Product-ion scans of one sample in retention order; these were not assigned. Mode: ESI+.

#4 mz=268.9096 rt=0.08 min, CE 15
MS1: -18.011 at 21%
  m/z (Th)      Abund
---------------------
   164.911         83
   182.898         48
   183.232         79
   209.871         61
   210.180         44
   211.149        100
   212.945         55
   212.949         67
   228.894         44
   250.013         39

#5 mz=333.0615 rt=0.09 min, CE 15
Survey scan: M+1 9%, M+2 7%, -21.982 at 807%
  m/z (Th)      Abund
---------------------
   140.067         70
   167.915         85
   172.990         63
   173.870         67
   204.833         76
   222.091         63
   240.875         76
   246.878        100
   259.842         72
   273.852         70

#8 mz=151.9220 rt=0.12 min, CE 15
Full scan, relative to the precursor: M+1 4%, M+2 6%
  m/z (Th)      Abund
---------------------
   116.928        100
   118.922         54
   138.169         68

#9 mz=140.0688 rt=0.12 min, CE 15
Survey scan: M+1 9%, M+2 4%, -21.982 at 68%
  m/z (Th)      Abund
---------------------
   105.408         37
   114.510         46
   119.972         46
   137.529         50
   140.069        100

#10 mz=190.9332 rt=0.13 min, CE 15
  m/z (Th)      Abund
---------------------
   104.963         37
   107.049        100
   107.055         17
   132.902         26
   133.049         23
   135.048         25
   135.940         14
   150.916         68
   152.904         13
   155.954         30

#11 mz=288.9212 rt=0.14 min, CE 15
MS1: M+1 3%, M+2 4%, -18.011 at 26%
  m/z (Th)      Abund
---------------------
   138.916         35
   150.874         33
   172.857         29
   201.051         67
   202.892         72
   211.872        100
   211.905         32
   212.052         37
   213.870         46
   233.829         43

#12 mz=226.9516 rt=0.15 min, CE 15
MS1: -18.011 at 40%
  m/z (Th)      Abund
---------------------
   111.903         39
   132.905        100
   134.098         86
   139.886         36
   149.911         80
   152.868         30
   157.118         31
   169.871         36
   178.916         47
   187.882         58

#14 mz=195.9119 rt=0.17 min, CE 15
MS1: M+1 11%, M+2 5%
  m/z (Th)      Abund
---------------------
   112.968         37
   113.967        100
   121.998         54
   136.046         68
   136.922         83
   136.928         63
   138.951         82
   140.915         41
   150.916         39
   157.889         49

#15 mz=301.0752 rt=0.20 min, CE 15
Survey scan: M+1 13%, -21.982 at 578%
  m/z (Th)      Abund
---------------------
   118.077         87
   128.871         43
   142.872         43
   170.911         43
   193.853         64
   209.873        100
   220.881         59
   220.892         59
   223.152         49
   264.912         56

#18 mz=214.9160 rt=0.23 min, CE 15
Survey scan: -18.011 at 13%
  m/z (Th)      Abund
---------------------
   101.985         36
   130.923         33
   134.892         36
   145.099         70
   150.912         43
   152.927        100
   158.929         36
   201.064         32

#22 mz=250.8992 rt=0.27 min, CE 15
  m/z (Th)      Abund
---------------------
   132.901         56
   134.151         47
   151.921        100
   152.934         34
   170.081         29
   176.897         51
   177.908         29
   182.916         27
   194.911         54
   203.855         41

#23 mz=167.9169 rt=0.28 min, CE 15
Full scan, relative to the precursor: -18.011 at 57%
  m/z (Th)      Abund
---------------------
   107.954         28
   115.057        100
   122.953         30
   124.973         50
   126.963         88
   132.904         84
   140.969         37

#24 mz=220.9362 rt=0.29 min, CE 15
  m/z (Th)      Abund
---------------------
   115.055         21
   132.903         40
   133.910        100
   134.911         30
   150.916         30
   151.922         34
   151.927         30
   168.924         42
   175.949         21
   207.028         60

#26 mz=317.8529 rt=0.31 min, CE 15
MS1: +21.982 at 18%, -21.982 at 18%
  m/z (Th)      Abund
---------------------
   107.049         44
   150.913         41
   182.894         35
   186.881         34
   212.854        100
   219.866         39
   224.898         39
   244.815         65
   248.880         42
   264.869         42

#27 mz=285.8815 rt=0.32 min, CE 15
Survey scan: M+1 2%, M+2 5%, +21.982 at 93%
  m/z (Th)      Abund
---------------------
   147.068          7
   192.869         20
   205.869         10
   207.877         16
   209.874        100
   210.875         10
   210.885         10
   227.885         25
   233.831          8
   257.089         15

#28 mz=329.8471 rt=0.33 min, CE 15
  m/z (Th)      Abund
---------------------
   126.878         91
   139.007         70
   191.824         48
   214.939         73
   228.151         59
   233.830         84
   249.825         74
   249.832        100
   272.849         52
   317.111         63

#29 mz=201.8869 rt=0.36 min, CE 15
  m/z (Th)      Abund
---------------------
   147.908         46
   156.893         49
   173.061         63
   174.182         51
   200.066        100

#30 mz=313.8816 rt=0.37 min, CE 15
  m/z (Th)      Abund
---------------------
   136.062         59
   171.855        100
   188.863         71
   209.105         68
   209.874         66
   227.886         49
   233.859         73
   237.871         46
   254.982         49
   275.705         51

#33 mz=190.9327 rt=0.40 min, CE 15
  m/z (Th)      Abund
---------------------
   104.960         19
   107.050        100
   121.956         22
   132.903         86
   132.908         80
   138.900         19
   150.912         19
   152.917         17
   170.946         13
   174.851         14

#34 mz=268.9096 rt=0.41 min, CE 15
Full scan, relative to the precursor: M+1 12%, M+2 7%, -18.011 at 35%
  m/z (Th)      Abund
---------------------
   132.905         46
   136.937         54
   170.909         46
   173.870         46
   190.878         49
   192.887         51
   194.973         49
   209.868         44
   210.881        100
   237.856         97

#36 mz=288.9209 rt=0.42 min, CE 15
  m/z (Th)      Abund
---------------------
   189.868        100
   202.871         41
   209.871         66
   210.873         59
   211.866         76
   212.866         40
   218.942         41
   227.881         41
   247.854         47
   274.089         47

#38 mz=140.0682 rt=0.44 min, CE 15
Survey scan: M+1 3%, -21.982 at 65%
  m/z (Th)      Abund
---------------------
   107.981        100
   127.823         64

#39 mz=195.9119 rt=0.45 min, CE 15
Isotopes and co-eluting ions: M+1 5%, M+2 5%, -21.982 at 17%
  m/z (Th)      Abund
---------------------
   132.903        100
   138.953         50
   138.964        100
   139.104         59
   150.908         27
   156.893         43
   177.026         30
   189.841         52

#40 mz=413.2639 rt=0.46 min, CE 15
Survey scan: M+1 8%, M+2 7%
  m/z (Th)      Abund
---------------------
   182.900         57
   223.070         90
   234.845         65
   249.834         71
   256.849        100
   271.829         90
   283.838         59
   304.862         75
   345.283         61
   349.797         65

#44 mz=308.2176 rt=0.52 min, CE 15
  m/z (Th)      Abund
---------------------
   169.845          4
   192.870          4
   204.902          4
   207.878          8
   209.874        100
   210.872         11
   210.881          7
   216.123          6
   227.882         15
   250.900         25

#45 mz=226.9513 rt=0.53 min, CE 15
  m/z (Th)      Abund
---------------------
   112.006         35
   112.898         15
   132.905         25
   132.975         13
   146.919         34
   148.910         11
   149.905        100
   156.894         29
   168.923         19
   169.933         27

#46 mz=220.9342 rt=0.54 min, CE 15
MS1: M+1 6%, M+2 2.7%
  m/z (Th)      Abund
---------------------
   116.935         15
   132.904        100
   132.908         34
   133.913         19
   150.913         18
   151.924         16
   171.925         31
   182.902         15
   196.922         29
   202.846         23

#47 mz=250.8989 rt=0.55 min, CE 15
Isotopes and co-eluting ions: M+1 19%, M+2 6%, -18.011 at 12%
  m/z (Th)      Abund
---------------------
   133.911        100
   133.915         38
   134.891         37
   150.915         53
   151.908         42
   151.924         88
   164.148         38
   179.912         64
   211.083         60
   213.157         42

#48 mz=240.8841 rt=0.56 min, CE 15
  m/z (Th)      Abund
---------------------
   136.911         43
   152.906         74
   156.892         87
   172.862        100
   177.086         70
   178.934         60
   192.975         64
   194.074         47
   206.877         45
   216.060         91

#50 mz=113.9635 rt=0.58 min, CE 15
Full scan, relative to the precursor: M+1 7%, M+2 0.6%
  m/z (Th)      Abund
---------------------
   101.415         85
   111.922        100

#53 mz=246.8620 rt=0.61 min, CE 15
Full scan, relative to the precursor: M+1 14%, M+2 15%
  m/z (Th)      Abund
---------------------
   121.077         42
   133.079         64
   138.001         46
   140.964         55
   149.909         54
   149.927         66
   151.922        100
   167.913         43
   177.099         45
   241.041         52

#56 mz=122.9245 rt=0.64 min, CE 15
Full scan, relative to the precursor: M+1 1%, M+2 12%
  m/z (Th)      Abund
---------------------
   102.903        100
   104.886         42
   107.008         62
   108.144         40
   109.890         40
   115.943         52
   121.159         71

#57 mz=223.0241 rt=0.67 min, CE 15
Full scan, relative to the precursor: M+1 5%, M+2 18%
  m/z (Th)      Abund
---------------------
   104.106        100
   138.234         39
   197.148         39

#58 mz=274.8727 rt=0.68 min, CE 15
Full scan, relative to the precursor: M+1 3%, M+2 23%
  m/z (Th)      Abund
---------------------
   113.000         35
   123.055         44
   171.034         41
   180.905         58
   195.111         36
   201.046        100
   205.123         30
   212.137         29
   218.856         26
   263.244         34

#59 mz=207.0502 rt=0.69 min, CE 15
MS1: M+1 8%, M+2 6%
  m/z (Th)      Abund
---------------------
   106.024        100

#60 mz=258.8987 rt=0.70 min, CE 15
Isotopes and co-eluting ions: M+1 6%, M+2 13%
  m/z (Th)      Abund
---------------------
   104.108         85
   105.107          6
   125.000        100
   125.119          5
   150.093          5
   166.064         11
   168.196          5
   184.074         37
   198.972          7
   198.978         10

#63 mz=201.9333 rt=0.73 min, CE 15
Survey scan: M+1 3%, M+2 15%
  m/z (Th)      Abund
---------------------
   102.091         41
   128.073         48
   143.032        100
   146.979         32
   152.097         36
   166.045         48

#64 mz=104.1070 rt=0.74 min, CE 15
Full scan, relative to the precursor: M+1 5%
  m/z (Th)      Abund
---------------------
   104.107        100
   104.230          7

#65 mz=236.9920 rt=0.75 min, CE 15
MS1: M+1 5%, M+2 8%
  m/z (Th)      Abund
---------------------
   120.105         73
   124.040         45
   126.053        100

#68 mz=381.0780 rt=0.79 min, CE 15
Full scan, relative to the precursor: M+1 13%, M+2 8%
  m/z (Th)      Abund
---------------------
   113.995         16
   145.075         24
   151.984         17
   162.063         16
   222.038         16
   269.933         15
   293.238         15
   307.121         15
   375.350         16
   381.077        100

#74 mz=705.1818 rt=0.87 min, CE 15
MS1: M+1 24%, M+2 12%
  m/z (Th)      Abund
---------------------
   333.092          1
   435.037          1
   705.181        100

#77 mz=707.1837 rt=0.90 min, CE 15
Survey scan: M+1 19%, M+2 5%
  m/z (Th)      Abund
---------------------
   196.878          5
   201.932          5
   212.853          4
   278.080          4
   333.089          5
   345.002         11
   435.037         22
   435.050          4
   579.091          5
   707.182        100

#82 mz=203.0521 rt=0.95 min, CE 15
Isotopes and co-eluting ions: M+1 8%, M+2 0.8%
  m/z (Th)      Abund
---------------------
   117.057         39
   159.056         51
   169.829         57
   184.159        100
   188.125         35
   189.009         27

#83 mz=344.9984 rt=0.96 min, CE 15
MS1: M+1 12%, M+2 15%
  m/z (Th)      Abund
---------------------
   136.062        100
   137.047         16
   137.066         20
   141.075         16
   180.905         15
   187.080         16
   192.182         21
   193.108         15
   212.852         37
   218.930         22

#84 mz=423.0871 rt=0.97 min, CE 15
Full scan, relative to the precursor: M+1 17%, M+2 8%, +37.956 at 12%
  m/z (Th)      Abund
---------------------
   122.926         61
   172.949         43
   196.877        100
   196.882         43
   202.886         68
   203.940         40
   218.861         46
   252.904         46
   286.888         39
   365.771         39

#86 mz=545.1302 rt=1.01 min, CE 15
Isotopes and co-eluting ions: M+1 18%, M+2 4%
  m/z (Th)      Abund
---------------------
   103.908          9
   110.070          6
   233.185          7
   267.755          6
   292.964          7
   423.164          8
   435.652          6
   489.969          7
   509.392          7
   545.130        100

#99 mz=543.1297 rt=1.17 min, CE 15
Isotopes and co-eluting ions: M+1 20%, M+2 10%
  m/z (Th)      Abund
---------------------
   136.062         28
   136.930         10
   136.934          5
   137.068         12
   208.982          6
   235.121          7
   289.953          6
   428.034         10
   543.124         51
   543.133        100

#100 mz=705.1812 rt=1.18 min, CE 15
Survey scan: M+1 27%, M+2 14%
  m/z (Th)      Abund
---------------------
   361.019          1
   365.102          3
   414.879          1
   441.201          2
   467.136          2
   472.005          1
   552.774          2
   628.664          3
   666.189          3
   705.181        100

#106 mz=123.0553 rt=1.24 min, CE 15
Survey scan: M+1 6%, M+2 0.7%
  m/z (Th)      Abund
---------------------
   106.026          6
   109.037          3
   116.054          4
   123.054        100

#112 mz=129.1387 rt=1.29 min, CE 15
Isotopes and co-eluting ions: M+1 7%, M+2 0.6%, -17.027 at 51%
  m/z (Th)      Abund
---------------------
   102.041        100
   103.051         57
   103.054         40
   105.034         66

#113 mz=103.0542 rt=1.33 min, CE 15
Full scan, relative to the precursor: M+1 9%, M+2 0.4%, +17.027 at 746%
  m/z (Th)      Abund
---------------------
   102.049        100

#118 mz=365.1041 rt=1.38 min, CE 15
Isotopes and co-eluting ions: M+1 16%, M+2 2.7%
  m/z (Th)      Abund
---------------------
   110.035         10
   112.112          4
   116.014          4
   135.030         53
   152.057        100
   153.054          8
   153.061          8
   154.066          3
   198.966          4
   365.104         34

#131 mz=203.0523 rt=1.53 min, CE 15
  m/z (Th)      Abund
---------------------
   102.090         64
   102.094        100
   108.094         35
   112.109         84
   112.114         72
   114.110         39
   126.089         39
   139.032         75
   145.064         35
   157.978         41

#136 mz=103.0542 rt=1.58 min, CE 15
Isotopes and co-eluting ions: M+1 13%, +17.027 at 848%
  m/z (Th)      Abund
---------------------
   103.054        100

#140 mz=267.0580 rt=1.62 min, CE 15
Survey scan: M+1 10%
  m/z (Th)      Abund
---------------------
   107.024         28
   112.113         40
   120.080        100
   132.898         38
   143.894         37
   153.063         30
   169.102         30
   203.115         29
   206.035         28
   212.086         37

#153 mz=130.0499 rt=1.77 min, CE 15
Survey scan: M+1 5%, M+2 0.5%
  m/z (Th)      Abund
---------------------
   103.057         97
   115.037         48
   123.241        100

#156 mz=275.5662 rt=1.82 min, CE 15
  m/z (Th)      Abund
---------------------
   109.073          6
   110.976          6
   120.080          8
   128.062          7
   160.006          8
   171.033         10
   173.053         21
   181.068          6
   183.037         11
   201.046        100

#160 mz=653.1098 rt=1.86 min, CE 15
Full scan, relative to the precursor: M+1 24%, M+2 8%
  m/z (Th)      Abund
---------------------
   301.038          9
   318.067         11
   344.022         17
   346.040         10
   380.021          9
   384.025         10
   523.075         17
   524.066         40
   635.102         11
   653.109        100

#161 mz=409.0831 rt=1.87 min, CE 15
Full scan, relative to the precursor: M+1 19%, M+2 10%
  m/z (Th)      Abund
---------------------
   107.061          4
   139.032          8
   153.067          8
   155.083          3
   185.038         50
   199.072          7
   231.043        100
   232.044         10
   233.036          6
   233.042          4

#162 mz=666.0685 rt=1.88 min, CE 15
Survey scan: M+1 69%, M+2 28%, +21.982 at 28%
  m/z (Th)      Abund
---------------------
   172.960         42
   185.037         49
   231.044         64
   252.995         47
   288.064        100
   290.955         40
   299.003         38
   343.998         39
   359.992         36
   362.007         72

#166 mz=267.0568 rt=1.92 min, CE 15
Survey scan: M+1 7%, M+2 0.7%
  m/z (Th)      Abund
---------------------
   107.062         26
   110.072         31
   116.017         26
   122.070         60
   123.079        100
   153.063         22
   185.036         30
   237.129         41
   237.138         45
   239.152         67

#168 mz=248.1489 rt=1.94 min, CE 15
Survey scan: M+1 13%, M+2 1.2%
  m/z (Th)      Abund
---------------------
   103.039         63
   106.067         65
   108.045         71
   119.064         93
   133.080         97
   134.095         76
   167.083         80
   182.935        100
   183.065         83
   198.919         80

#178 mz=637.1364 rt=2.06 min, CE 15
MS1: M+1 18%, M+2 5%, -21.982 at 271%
  m/z (Th)      Abund
---------------------
   278.073         26
   362.044         22
   364.041         35
   377.054         26
   378.057         28
   379.052         45
   506.098         21
   507.097         53
   508.093         65
   637.136        100

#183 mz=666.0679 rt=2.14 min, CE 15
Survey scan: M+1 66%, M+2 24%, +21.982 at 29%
  m/z (Th)      Abund
---------------------
   146.945         31
   172.958         46
   198.975         27
   231.043        100
   252.998         27
   258.983         41
   288.062         44
   292.951         34
   317.012         27
   362.008         35

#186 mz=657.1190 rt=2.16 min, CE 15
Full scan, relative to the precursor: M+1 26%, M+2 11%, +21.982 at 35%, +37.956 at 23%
  m/z (Th)      Abund
---------------------
   189.023         32
   300.060         10
   301.039         21
   318.062         14
   318.071         13
   352.053         18
   384.026         26
   399.034         10
   528.081         28
   657.119        100

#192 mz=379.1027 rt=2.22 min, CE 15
  m/z (Th)      Abund
---------------------
   116.015         49
   130.051         53
   142.032         62
   164.071         37
   177.032         30
   209.005         37
   227.045         35
   231.043        100
   243.040         54
   321.150         46

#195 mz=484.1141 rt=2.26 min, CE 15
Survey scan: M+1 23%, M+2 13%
  m/z (Th)      Abund
---------------------
   130.050         22
   131.045         35
   131.992         31
   162.019         21
   177.031         55
   185.042         24
   231.040        100
   235.020         49
   235.025         21
   355.072         45

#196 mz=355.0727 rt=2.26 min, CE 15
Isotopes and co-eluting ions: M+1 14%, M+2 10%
  m/z (Th)      Abund
---------------------
   104.111         77
   116.016         48
   118.013         51
   131.044        100
   158.089         45
   158.095         48
   177.035         59
   179.052         59
   235.025         47
   245.143         62

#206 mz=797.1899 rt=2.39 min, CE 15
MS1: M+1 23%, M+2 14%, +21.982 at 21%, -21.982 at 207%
  m/z (Th)      Abund
---------------------
   362.040         11
   377.055         25
   386.044          8
   443.064         23
   506.092         20
   506.102         17
   572.106         10
   668.152         20
   797.184        100
   797.200         65

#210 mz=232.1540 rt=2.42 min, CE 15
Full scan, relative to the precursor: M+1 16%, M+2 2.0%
  m/z (Th)      Abund
---------------------
   103.053         63
   111.001         40
   131.954         58
   132.902         69
   133.903         47
   136.060        100
   144.105         54
   169.080         43
   174.879         66
   187.100         42

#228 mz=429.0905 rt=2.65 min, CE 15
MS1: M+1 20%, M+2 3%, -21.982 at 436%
  m/z (Th)      Abund
---------------------
   136.061         38
   137.067         23
   140.068         19
   189.977         16
   251.917         12
   294.032         14
   300.007         16
   331.933         17
   346.141         12
   429.090        100

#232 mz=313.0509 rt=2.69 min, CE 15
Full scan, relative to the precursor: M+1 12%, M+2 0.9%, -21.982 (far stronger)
  m/z (Th)      Abund
---------------------
   122.070          3
   152.901          3
   181.010        100
   182.016          4
   210.069          8
   213.873          3
   220.078          6
   243.809          3
   270.951          3
   313.048          5

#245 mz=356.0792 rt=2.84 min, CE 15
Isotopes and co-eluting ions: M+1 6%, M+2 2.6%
  m/z (Th)      Abund
---------------------
   137.046         48
   138.051          9
   174.993        100
   191.972         15
   193.001         17
   207.967         28
   220.999         17
   225.978         12
   311.023          8
   311.033         14

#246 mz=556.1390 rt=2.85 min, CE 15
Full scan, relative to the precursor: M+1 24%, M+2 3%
  m/z (Th)      Abund
---------------------
   137.046          5
   159.028        100
   160.031          2
   174.992          1
   224.038          1
   291.069         59
   292.073          3
   311.030          8
   312.032          1

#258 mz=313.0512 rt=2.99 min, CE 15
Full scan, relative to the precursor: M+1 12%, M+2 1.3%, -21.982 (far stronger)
  m/z (Th)      Abund
---------------------
   136.064         16
   136.931          7
   167.964          7
   181.008        100
   181.013         79
   182.015          9
   191.969          6
   201.002          7
   249.279          9
   271.175          7

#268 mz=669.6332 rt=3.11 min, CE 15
  m/z (Th)      Abund
---------------------
   120.080         30
   210.050         28
   430.143         20
   509.144         62
   610.289         21
   624.942         28
   654.960         46
   655.630         29
   669.627         94
   669.640        100

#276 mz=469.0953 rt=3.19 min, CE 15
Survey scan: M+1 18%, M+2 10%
  m/z (Th)      Abund
---------------------
   113.036          6
   136.078          5
   137.044          8
   162.019          5
   174.992         10
   175.003         14
   176.005          6
   204.027          5
   224.053          5
   469.093        100

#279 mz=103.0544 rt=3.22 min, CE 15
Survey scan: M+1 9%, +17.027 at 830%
  m/z (Th)      Abund
---------------------
   102.047         46
   103.055        100

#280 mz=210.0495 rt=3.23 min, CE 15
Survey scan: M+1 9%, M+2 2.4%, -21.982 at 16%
  m/z (Th)      Abund
---------------------
   111.888         57
   125.071        100
   131.015         45
   132.906         43
   146.061         47
   149.908         71
   150.967         49
   151.892         53
   154.065         80
   190.965         88

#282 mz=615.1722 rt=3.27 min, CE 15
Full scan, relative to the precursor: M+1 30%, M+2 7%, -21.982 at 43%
  m/z (Th)      Abund
---------------------
   132.104         11
   159.030         27
   210.053         11
   258.136         18
   276.141         16
   276.148         11
   317.082         16
   438.196          8
   479.139         44
   615.172        100

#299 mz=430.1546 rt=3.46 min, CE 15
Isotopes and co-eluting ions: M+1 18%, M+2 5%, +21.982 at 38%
  m/z (Th)      Abund
---------------------
   120.046         37
   122.070         51
   136.064         53
   137.045        100
   167.119         33
   198.908         29
   282.098         66
   288.127         36
   341.769         28
   405.110         28

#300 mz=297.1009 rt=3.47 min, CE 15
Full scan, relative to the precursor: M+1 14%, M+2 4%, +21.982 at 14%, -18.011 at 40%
  m/z (Th)      Abund
---------------------
   122.071         78
   123.081         65
   140.080         55
   170.921         52
   174.076         52
   178.926        100
   185.086         53
   188.015         77
   210.054         52
   254.044         59

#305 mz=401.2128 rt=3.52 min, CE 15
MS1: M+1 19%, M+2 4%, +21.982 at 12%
  m/z (Th)      Abund
---------------------
   112.086         93
   115.089         56
   116.071         95
   122.072         83
   126.037         71
   129.034         58
   265.114         93
   286.144         96
   304.162        100
   401.211         79

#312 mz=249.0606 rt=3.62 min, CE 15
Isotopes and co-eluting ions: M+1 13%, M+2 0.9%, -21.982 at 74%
  m/z (Th)      Abund
---------------------
   119.035         15
   121.053          5
   132.903          6
   136.062        100
   137.058          5
   137.066         13
   148.063          5
   149.906          4
   162.074          8
   249.057          7

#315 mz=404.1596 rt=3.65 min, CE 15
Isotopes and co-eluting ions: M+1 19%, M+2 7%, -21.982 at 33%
  m/z (Th)      Abund
---------------------
   148.006         30
   164.001         34
   165.010         21
   191.997         45
   192.056         31
   207.080         44
   301.101         13
   317.092        100
   318.097         21
   404.155         10

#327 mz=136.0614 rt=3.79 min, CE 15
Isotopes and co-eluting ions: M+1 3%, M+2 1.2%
  m/z (Th)      Abund
---------------------
   119.035        100
   120.048         29
   136.064         40

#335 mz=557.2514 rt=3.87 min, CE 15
  m/z (Th)      Abund
---------------------
   130.049         80
   195.078        100
   235.121         90
   280.009         63
   450.244         90
   456.223         71
   460.293         68
   512.182         61
   538.206         80
   543.715         89

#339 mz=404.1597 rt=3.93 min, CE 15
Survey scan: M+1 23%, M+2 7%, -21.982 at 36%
  m/z (Th)      Abund
---------------------
   164.000          8
   165.008         12
   191.994          7
   191.999         18
   192.056          8
   207.075         11
   207.083         13
   301.098         22
   317.093        100
   319.088          9

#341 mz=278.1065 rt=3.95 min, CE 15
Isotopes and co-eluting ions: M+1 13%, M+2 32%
  m/z (Th)      Abund
---------------------
   128.060         11
   129.069          3
   153.066          3
   170.028          3
   171.033         10
   173.053          4
   183.034          5
   183.039          4
   201.046        100
   202.050         11

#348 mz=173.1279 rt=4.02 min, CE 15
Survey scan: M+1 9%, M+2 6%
  m/z (Th)      Abund
---------------------
   102.924         61
   105.034         67
   112.957         65
   117.067         51
   118.921         56
   121.075         79
   136.939         70
   144.060         48
   148.060        100
   163.000         81

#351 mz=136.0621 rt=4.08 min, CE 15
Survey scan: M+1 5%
  m/z (Th)      Abund
---------------------
   108.053         42
   119.035        100
   136.064         18

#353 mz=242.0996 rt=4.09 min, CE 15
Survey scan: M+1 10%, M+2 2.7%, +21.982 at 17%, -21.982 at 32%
  m/z (Th)      Abund
---------------------
   101.016         72
   114.038         50
   128.935         52
   142.059         52
   157.061         59
   180.045         47
   186.100         47
   198.988         55
   229.982         71
   242.101        100

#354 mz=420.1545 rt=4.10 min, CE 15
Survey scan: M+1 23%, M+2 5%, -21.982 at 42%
  m/z (Th)      Abund
---------------------
   119.034         11
   136.062        100
   172.092         14
   223.053         15
   285.097         10
   333.066         25
   333.081         39
   335.070         16
   376.973         17
   394.979         14

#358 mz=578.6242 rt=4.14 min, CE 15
  m/z (Th)      Abund
---------------------
   129.104         37
   130.051        100
   147.075         45
   230.115         32
   325.790         32
   343.135         33
   466.568         62
   520.925         37
   521.264         42
   578.627         76

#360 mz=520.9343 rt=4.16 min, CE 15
  m/z (Th)      Abund
---------------------
   136.062         41
   136.073         23
   191.999         25
   251.070         22
   301.096         31
   317.086         34
   317.093        100
   318.095         41
   404.160         92
   477.043         24

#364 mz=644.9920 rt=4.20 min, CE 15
  m/z (Th)      Abund
---------------------
   128.090         58
   143.045         54
   257.085         65
   364.679         52
   499.513         65
   534.293         65
   623.822         63
   630.559        100
   636.108         63
   640.322         54

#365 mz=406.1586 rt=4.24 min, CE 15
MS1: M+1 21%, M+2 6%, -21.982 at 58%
  m/z (Th)      Abund
---------------------
   129.103         45
   136.060         77
   136.066         92
   152.054         50
   172.086         76
   178.099         45
   210.051         43
   224.094         54
   318.096        100
   403.890         52

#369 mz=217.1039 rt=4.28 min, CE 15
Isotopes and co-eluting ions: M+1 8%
  m/z (Th)      Abund
---------------------
   116.057         39
   128.872         21
   128.912         26
   131.913         27
   133.910         20
   175.113         32
   177.046         22
   199.050         20
   203.114         22
   217.101        100

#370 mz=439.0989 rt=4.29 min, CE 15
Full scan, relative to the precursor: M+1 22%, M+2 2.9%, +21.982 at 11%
  m/z (Th)      Abund
---------------------
   159.093         27
   172.088         51
   197.095         50
   198.063         25
   243.088         72
   341.119         45
   359.132         34
   396.092         61
   421.087         51
   439.098        100

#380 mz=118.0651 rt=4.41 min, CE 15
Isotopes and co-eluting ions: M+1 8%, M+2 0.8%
  m/z (Th)      Abund
---------------------
   117.056         45
   118.064        100
   118.068         21
   118.086         11
   118.089          4

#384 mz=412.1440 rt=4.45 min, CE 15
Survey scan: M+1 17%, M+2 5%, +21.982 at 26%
  m/z (Th)      Abund
---------------------
   110.072          9
   119.039          8
   129.101         16
   136.061        100
   136.931         28
   137.066         16
   210.033         15
   249.061          9
   281.033         37
   361.001          9

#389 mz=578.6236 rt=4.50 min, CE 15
  m/z (Th)      Abund
---------------------
   110.071        100
   129.101         80
   154.049         29
   477.697         33
   482.207         36
   486.207         33
   495.764         32
   550.283         38
   566.947         41
   572.952         37

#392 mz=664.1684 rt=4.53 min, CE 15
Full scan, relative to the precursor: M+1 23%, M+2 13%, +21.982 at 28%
  m/z (Th)      Abund
---------------------
   177.032         13
   231.043         14
   261.126         11
   293.098         36
   437.150        100
   438.153         20
   535.126         13
   566.192         49
   567.195         12
   664.168         33

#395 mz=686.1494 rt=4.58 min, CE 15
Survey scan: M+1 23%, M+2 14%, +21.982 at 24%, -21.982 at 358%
  m/z (Th)      Abund
---------------------
   315.080         41
   347.080         13
   403.070         15
   413.055         25
   429.119         12
   459.133         57
   557.108         58
   558.111         13
   588.173         42
   686.149        100

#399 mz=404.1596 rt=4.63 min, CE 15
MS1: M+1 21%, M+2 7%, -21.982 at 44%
  m/z (Th)      Abund
---------------------
   136.062         16
   148.009         14
   164.001         28
   191.995         20
   192.057         17
   207.079         21
   271.085         14
   301.099         27
   317.093        100
   318.093         12

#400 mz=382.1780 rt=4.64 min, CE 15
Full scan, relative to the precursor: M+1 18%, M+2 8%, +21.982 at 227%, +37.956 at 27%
  m/z (Th)      Abund
---------------------
   115.090         10
   125.016          9
   126.021         11
   126.028          8
   127.032          9
   185.098        100
   186.097          7
   248.115          7
   293.115         10
   299.676          6

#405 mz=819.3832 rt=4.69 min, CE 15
  m/z (Th)      Abund
---------------------
   774.702          5
   794.706          5
   795.038          6
   804.707          8
   805.038          9
   805.370          5
   809.714         11
   813.714          7
   814.047          4
   819.385        100

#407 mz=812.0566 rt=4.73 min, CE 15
  m/z (Th)      Abund
---------------------
   136.063         12
   493.023          8
   762.341         10
   773.693          8
   779.703         13
   806.373         15
   806.392         14
   806.708         25
   807.357          8
   812.056        100

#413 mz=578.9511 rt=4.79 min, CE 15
  m/z (Th)      Abund
---------------------
   110.072         85
   120.083         83
   136.077         94
   147.077         71
   211.116         85
   364.161         73
   396.245         72
   468.177        100
   521.264         73
   565.199        100

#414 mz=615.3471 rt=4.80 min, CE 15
  m/z (Th)      Abund
---------------------
   102.054         38
   129.102        100
   174.060         27
   183.005         18
   323.133         20
   372.746         22
   512.336         24
   578.787         19
   612.394         23
   615.348         87

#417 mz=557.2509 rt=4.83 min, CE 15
  m/z (Th)      Abund
---------------------
   110.072         96
   129.103         54
   146.061         42
   221.107         37
   235.116         49
   309.118         45
   331.201         44
   444.990         48
   515.608         42
   557.254        100

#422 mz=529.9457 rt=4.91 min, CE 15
  m/z (Th)      Abund
---------------------
   129.102        100
   171.110         16
   233.036         16
   288.095         18
   319.368         18
   397.197         22
   435.221         19
   451.913         23
   463.261         22
   487.262         17

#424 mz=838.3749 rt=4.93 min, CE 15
  m/z (Th)      Abund
---------------------
   136.063         17
   317.118         16
   394.985         37
   403.990         17
   492.014         35
   493.018         47
   588.024         17
   741.088         16
   816.865         16
   838.382        100

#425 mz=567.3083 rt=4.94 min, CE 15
  m/z (Th)      Abund
---------------------
   112.088         45
   120.079         50
   129.104        100
   348.133         41
   460.866         47
   525.740         40
   528.209         42
   543.762         39
   552.932         38
   561.971         39

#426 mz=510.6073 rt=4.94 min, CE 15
  m/z (Th)      Abund
---------------------
   112.114         74
   129.102         79
   135.092         68
   240.149         67
   246.145         68
   295.156         75
   357.180         68
   381.064         75
   430.199        100
   433.892         77

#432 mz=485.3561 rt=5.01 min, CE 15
  m/z (Th)      Abund
---------------------
   110.072         81
   129.103        100
   147.086         58
   191.065         55
   300.129         99
   394.193         58
   410.202         61
   429.722         54
   440.157         54
   441.240         58

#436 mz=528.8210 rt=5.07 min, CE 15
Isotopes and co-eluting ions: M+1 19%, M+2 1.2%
  m/z (Th)      Abund
---------------------
   110.070         66
   129.103         84
   216.074         57
   370.248         58
   401.280         60
   403.704         76
   419.253         66
   430.511         74
   486.940         77
   523.717        100

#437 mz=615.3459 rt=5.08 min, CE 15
  m/z (Th)      Abund
---------------------
   129.102         52
   330.209         28
   367.189         48
   374.134         39
   548.282         28
   562.258         43
   579.042         35
   583.290         40
   604.292         31
   615.354        100

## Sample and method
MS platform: Waters SYNAPT G2-S
